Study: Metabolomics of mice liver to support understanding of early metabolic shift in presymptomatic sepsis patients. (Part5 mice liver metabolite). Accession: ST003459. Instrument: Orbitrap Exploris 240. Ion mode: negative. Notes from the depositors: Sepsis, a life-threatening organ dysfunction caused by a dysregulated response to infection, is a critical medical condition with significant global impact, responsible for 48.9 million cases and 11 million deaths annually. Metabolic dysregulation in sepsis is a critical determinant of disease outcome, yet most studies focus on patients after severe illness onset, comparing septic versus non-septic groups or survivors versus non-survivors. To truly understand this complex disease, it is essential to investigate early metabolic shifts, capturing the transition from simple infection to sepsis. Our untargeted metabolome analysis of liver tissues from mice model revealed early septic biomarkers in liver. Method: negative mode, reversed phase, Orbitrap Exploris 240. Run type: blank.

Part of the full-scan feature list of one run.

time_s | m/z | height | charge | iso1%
523 | 117.000 | 2.9e4 | - | -
523 | 292.883 | 2.6e4 | - | -
523 | 327.831 | 5.0e4 | - | -
523 | 320.834 | 2.9e4 | - | -
523 | 518.831 | 2.5e4 | - | -
524 | 325.907 | 4.5e4 | - | -
524 | 458.862 | 4.2e4 | - | -
524 | 171.886 | 4.2e4 | - | -
524 | 187.889 | 3.2e4 | - | -
524 | 215.862 | 2.8e4 | - | -
524 | 185.875 | 2.5e4 | - | -
524 | 228.897 | 2.4e4 | - | -
524 | 338.874 | 4.0e4 | - | -
524 | 257.920 | 3.7e4 | - | -
524 | 524.776 | 3.2e4 | - | -
524 | 468.816 | 2.9e4 | - | -
524 | 348.839 | 2.9e4 | - | -
524 | 89.941 | 2.6e4 | - | -
524 | 402.852 | 2.6e4 | - | -
525 | 446.906 | 6.8e4 | - | -
525 | 172.909 | 4.4e4 | - | -
525 | 573.789 | 3.6e4 | - | -
525 | 288.936 | 3.3e4 | - | -
525 | 611.717 | 3.2e4 | - | -
525 | 507.876 | 2.9e4 | - | -
525 | 128.871 | 2.7e4 | - | -
526 | 227.887 | 2.5e4 | - | -
526 | 131.944 | 4.5e4 | - | -
526 | 278.890 | 4.3e4 | - | -
527 | 191.932 | 6.6e4 | - | -
527 | 190.923 | 3.2e4 | - | -
528 | 102.934 | 9.7e4 | - | -
528 | 647.205 | 7.9e4 | - | -
528 | 186.934 | 4.9e4 | - | -
528 | 84.991 | 3.9e4 | - | -
528 | 141.936 | 3.7e4 | - | -
528 | 388.890 | 3.4e4 | - | -
528 | 335.881 | 3.1e4 | - | -
528 | 174.865 | 2.8e4 | - | -
528 | 203.087 | 9.8e4 | - | -
528 | 456.305 | 9.5e4 | - | -
528 | 715.199 | 9.5e4 | - | -
528 | 544.204 | 9.2e4 | - | -
528 | 793.136 | 9.1e4 | - | -
528 | 703.166 | 9.1e4 | - | -
528 | 692.204 | 8.9e4 | - | -
528 | 620.223 | 8.7e4 | - | -
528 | 110.976 | 8.5e4 | - | -
528 | 217.953 | 8.3e4 | - | -
528 | 683.255 | 8.0e4 | - | -
528 | 469.264 | 7.6e4 | - | -
528 | 615.194 | 6.6e4 | - | -
528 | 501.202 | 6.5e4 | - | -
528 | 444.879 | 6.2e4 | - | -
528 | 913.588 | 6.1e4 | - | -
528 | 614.187 | 6.0e4 | - | -
528 | 633.226 | 5.6e4 | - | -
528 | 543.256 | 5.4e4 | - | -
528 | 611.155 | 5.0e4 | - | -
528 | 442.167 | 5.0e4 | - | -
528 | 537.251 | 4.8e4 | - | -
528 | 293.178 | 4.6e4 | - | -
528 | 687.193 | 4.3e4 | - | -
528 | 563.254 | 4.3e4 | - | -
528 | 290.890 | 3.8e4 | - | -
528 | 114.949 | 3.7e4 | - | -
528 | 204.897 | 3.4e4 | - | -
528 | 187.097 | 3.4e4 | - | -
528 | 276.896 | 3.3e4 | - | -
528 | 340.203 | 3.3e4 | - | -
528 | 385.163 | 3.3e4 | - | -
529 | 367.906 | 9.7e4 | - | -
529 | 118.993 | 8.7e4 | - | -
529 | 92.920 | 8.2e4 | - | -
529 | 349.903 | 6.3e4 | - | -
529 | 677.238 | 6.1e4 | - | -
529 | 175.942 | 5.5e4 | - | -
529 | 574.224 | 5.1e4 | - | -
529 | 598.239 | 5.0e4 | - | -
529 | 248.922 | 4.8e4 | - | -
529 | 189.940 | 4.6e4 | - | -
529 | 540.166 | 4.4e4 | - | -
529 | 152.978 | 4.3e4 | - | -
529 | 100.953 | 3.9e4 | - | -
529 | 391.908 | 3.7e4 | - | -
529 | 572.147 | 3.5e4 | - | -
529 | 186.113 | 3.4e4 | - | -
529 | 396.905 | 3.2e4 | - | -
529 | 336.846 | 2.9e4 | - | -
529 | 146.943 | 2.7e4 | - | -
530 | 455.188 | 6.4e4 | - | -
530 | 573.219 | 6.4e4 | - | -
530 | 302.874 | 5.4e4 | - | -
530 | 174.951 | 3.5e4 | - | -
530 | 393.249 | 7.0e4 | - | -
530 | 297.925 | 4.8e4 | - | -
530 | 417.849 | 3.4e4 | - | -
530 | 75.009 | 3.3e4 | - | -
530 | 305.910 | 2.3e4 | - | -
531 | 472.109 | 8.3e4 | - | -
